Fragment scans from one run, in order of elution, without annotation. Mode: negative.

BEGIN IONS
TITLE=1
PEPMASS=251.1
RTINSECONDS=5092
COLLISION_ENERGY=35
83.0 118
97.0 70
99.2 35
153.2 53
155.1 110
163.1 47
169.4 91
181.0 78
183.1 417
195.3 565
197.1 117
203.2 105
205.3 80
206.2 47
207.0 506
208.1 96
209.0 530
221.1 191
223.1 221
233.0 749
235.4 164
251.1 999
END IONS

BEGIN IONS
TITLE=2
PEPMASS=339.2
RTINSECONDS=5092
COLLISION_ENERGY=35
183.0 221
295.3 61
321.3 999
323.4 185
END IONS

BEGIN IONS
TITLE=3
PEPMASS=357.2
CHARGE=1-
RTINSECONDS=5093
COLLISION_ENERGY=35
272.4 50
285.3 57
286.3 85
313.5 48
316.3 57
322.3 41
323.3 112
324.5 121
339.4 595
340.4 999
341.3 136
342.3 115
END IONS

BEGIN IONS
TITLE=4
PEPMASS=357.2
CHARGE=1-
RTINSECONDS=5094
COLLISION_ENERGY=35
285.3 41
313.2 47
323.2 161
339.4 999
341.3 114
END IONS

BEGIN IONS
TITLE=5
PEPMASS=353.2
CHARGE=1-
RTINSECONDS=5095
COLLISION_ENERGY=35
259.3 92
309.0 56
317.3 67
335.2 999
337.3 220
END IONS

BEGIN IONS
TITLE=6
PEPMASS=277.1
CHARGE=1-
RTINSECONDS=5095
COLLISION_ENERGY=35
107.0 135
120.9 225
126.9 589
134.0 999
135.1 161
147.1 94
204.9 156
231.1 111
233.1 981
234.1 56
235.3 56
249.3 58
259.2 211
END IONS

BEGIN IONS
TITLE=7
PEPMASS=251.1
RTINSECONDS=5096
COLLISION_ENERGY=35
96.8 67
111.2 42
123.4 44
130.0 57
156.8 65
161.0 67
173.8 38
181.6 48
183.2 372
195.2 184
197.2 123
207.2 216
208.2 82
209.3 515
211.1 37
221.9 80
223.3 195
233.1 818
235.2 44
251.3 999
END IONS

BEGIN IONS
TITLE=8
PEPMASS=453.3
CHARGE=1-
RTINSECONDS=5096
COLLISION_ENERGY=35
407.3 999
435.2 266
436.1 54
END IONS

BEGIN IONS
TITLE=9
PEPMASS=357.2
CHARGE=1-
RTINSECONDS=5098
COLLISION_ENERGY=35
313.2 49
323.3 160
339.3 999
341.4 122
END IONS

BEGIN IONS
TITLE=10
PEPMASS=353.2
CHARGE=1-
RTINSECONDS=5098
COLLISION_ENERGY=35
182.8 65
259.3 106
309.4 81
335.3 999
336.3 47
337.2 180
END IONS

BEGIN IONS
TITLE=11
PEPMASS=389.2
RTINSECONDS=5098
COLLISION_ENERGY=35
127.2 73
176.8 47
199.2 120
249.8 43
277.3 44
295.2 45
297.2 59
343.3 90
344.9 43
369.7 44
371.3 999
373.5 130
END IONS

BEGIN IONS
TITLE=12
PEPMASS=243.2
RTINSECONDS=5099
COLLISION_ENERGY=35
75.0 90
93.0 197
139.0 55
153.1 47
157.0 43
171.2 115
181.3 118
183.0 101
189.1 68
197.2 337
199.2 562
223.2 51
225.2 999
226.1 643
227.0 373
END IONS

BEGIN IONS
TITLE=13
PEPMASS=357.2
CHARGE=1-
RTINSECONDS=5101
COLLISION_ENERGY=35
285.2 75
323.4 141
339.3 999
341.4 117
END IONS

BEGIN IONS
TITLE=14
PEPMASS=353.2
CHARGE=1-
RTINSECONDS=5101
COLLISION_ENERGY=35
259.3 162
309.1 86
335.4 999
337.3 155
END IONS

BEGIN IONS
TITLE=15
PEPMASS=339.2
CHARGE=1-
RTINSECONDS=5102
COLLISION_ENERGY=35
297.2 105
323.2 999
325.2 136
END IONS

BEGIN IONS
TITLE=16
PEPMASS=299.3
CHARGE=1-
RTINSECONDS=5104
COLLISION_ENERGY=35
183.6 70
237.4 87
253.3 154
254.5 130
255.5 94
262.0 64
263.1 162
264.0 117
267.1 66
281.3 999
283.0 357
284.1 60
END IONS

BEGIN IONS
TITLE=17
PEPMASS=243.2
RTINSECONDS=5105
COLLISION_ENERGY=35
74.7 57
94.8 43
130.0 53
140.9 45
169.1 70
175.1 159
181.2 74
183.1 151
185.1 81
197.3 364
199.1 420
215.0 61
225.1 999
225.9 468
227.2 374
END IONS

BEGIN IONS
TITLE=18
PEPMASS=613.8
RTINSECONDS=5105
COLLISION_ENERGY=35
218.0 597
252.3 94
254.4 244
255.4 240
276.9 373
283.1 110
285.1 156
301.1 379
317.2 148
320.5 240
369.1 110
383.3 176
387.0 268
388.3 176
424.1 999
442.0 268
454.3 286
481.1 166
482.0 268
484.3 268
494.2 217
496.5 306
506.1 114
567.5 896
568.2 201
570.6 187
577.5 468
578.1 222
579.7 203
581.8 212
594.2 222
595.3 904
596.2 822
598.0 120
605.5 770
613.8 435
END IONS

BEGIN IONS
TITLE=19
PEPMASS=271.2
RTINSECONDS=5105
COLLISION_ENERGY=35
109.0 41
153.1 51
172.8 48
185.5 42
199.1 53
205.1 54
211.4 67
213.2 46
225.3 577
227.2 421
228.4 44
229.3 46
235.2 127
253.2 999
255.3 189
END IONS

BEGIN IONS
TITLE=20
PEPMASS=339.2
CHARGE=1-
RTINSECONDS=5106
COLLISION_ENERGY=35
297.4 81
323.3 999
325.4 85
END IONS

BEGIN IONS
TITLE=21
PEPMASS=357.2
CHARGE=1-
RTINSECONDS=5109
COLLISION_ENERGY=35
340.5 104
341.3 999
343.2 128
END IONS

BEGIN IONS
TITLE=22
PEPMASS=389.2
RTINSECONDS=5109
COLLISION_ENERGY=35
159.0 44
176.9 144
229.3 63
327.2 53
329.3 41
343.1 55
347.5 41
353.3 70
357.4 47
371.3 999
372.4 235
373.3 138
END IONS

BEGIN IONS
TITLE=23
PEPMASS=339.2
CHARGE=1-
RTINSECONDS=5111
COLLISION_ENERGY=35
183.1 151
321.3 999
323.3 196
END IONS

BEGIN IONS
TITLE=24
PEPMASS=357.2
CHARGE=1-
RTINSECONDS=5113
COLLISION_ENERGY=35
340.5 59
341.3 999
343.3 90
END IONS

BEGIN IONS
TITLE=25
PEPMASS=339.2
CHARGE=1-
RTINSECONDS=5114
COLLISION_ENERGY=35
183.1 158
295.3 44
321.2 999
323.4 196
END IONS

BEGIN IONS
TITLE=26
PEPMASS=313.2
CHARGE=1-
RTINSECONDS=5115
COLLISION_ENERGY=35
181.1 44
183.2 161
185.0 139
197.2 257
199.2 134
213.1 41
233.4 41
251.3 294
253.2 258
255.2 59
267.3 176
269.3 350
294.7 123
295.3 999
297.2 44
END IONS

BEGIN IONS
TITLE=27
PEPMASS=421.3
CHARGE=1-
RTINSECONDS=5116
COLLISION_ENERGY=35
261.3 51
283.5 53
321.7 76
325.3 291
339.4 317
341.8 56
353.6 97
357.4 513
359.4 66
375.0 151
377.4 116
385.0 71
387.4 51
403.3 999
END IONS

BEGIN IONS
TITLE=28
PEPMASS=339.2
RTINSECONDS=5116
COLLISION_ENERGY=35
183.0 223
295.5 71
321.3 999
323.3 209
END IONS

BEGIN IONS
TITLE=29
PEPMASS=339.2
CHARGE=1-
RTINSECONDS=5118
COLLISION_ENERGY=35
183.0 278
184.1 43
321.4 999
323.3 174
END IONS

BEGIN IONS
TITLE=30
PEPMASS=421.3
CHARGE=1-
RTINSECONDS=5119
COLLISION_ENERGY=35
135.0 90
187.0 88
259.0 42
321.7 124
325.3 466
331.9 43
339.5 169
357.4 446
374.6 45
375.3 131
377.3 103
403.3 999
418.0 74
END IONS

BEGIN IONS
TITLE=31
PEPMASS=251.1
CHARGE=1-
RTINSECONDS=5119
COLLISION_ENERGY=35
96.9 15
123.1 48
145.8 15
165.0 74
177.3 19
180.3 34
181.2 32
183.3 277
189.3 42
195.1 181
197.2 42
205.2 23
207.1 146
209.1 272
210.1 93
215.1 26
221.3 101
223.3 117
231.1 18
233.1 267
235.3 50
251.0 999
END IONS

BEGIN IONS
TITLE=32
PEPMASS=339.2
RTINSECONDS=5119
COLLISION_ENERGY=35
182.9 189
295.3 54
321.3 999
323.3 161
END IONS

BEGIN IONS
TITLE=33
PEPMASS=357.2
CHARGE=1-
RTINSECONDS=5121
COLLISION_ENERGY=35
285.3 42
323.3 129
339.3 999
341.3 120
END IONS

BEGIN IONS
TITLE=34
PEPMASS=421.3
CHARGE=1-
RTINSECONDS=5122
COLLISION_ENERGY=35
153.0 84
321.6 55
325.5 422
339.2 348
341.4 153
343.6 80
353.0 63
357.4 647
375.1 82
376.1 42
385.3 82
389.3 73
398.1 91
403.3 999
404.6 76
405.3 44
END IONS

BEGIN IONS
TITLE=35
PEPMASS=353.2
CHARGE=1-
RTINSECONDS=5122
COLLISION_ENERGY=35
183.1 47
217.4 45
259.3 105
309.3 49
335.3 999
337.3 233
END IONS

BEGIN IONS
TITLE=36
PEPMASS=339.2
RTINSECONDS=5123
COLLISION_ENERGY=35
183.0 146
321.3 999
323.3 195
END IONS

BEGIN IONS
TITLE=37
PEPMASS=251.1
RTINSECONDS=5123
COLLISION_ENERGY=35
81.0 86
96.7 45
109.0 26
165.3 79
167.2 117
169.1 57
175.0 28
179.9 40
181.4 58
183.1 104
189.0 32
192.9 36
195.3 176
207.4 134
209.0 421
214.9 47
220.0 41
220.9 115
223.0 95
233.0 339
236.3 45
251.1 999
END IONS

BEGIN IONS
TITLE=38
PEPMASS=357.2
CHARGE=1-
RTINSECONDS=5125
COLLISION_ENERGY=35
313.4 44
323.3 148
339.3 999
341.4 142
END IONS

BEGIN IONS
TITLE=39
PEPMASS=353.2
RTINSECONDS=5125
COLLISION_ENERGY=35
259.4 150
335.3 999
337.4 139
END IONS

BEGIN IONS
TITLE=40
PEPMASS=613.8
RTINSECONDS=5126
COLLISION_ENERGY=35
241.1 136
338.5 70
367.3 149
369.3 93
385.3 180
395.4 89
413.1 117
421.2 142
433.9 112
435.5 75
444.3 80
477.3 150
491.7 154
503.4 149
511.2 135
516.7 71
521.1 84
539.4 285
540.2 85
546.0 89
547.4 95
554.9 84
556.6 262
567.3 631
568.2 205
575.4 89
578.7 103
583.6 952
584.9 150
586.2 56
593.0 136
594.5 75
595.3 399
596.0 999
597.8 75
599.8 61
END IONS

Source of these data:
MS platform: LTQ-FT (Thermo Fisher Scientific)
This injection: blank injection
Title: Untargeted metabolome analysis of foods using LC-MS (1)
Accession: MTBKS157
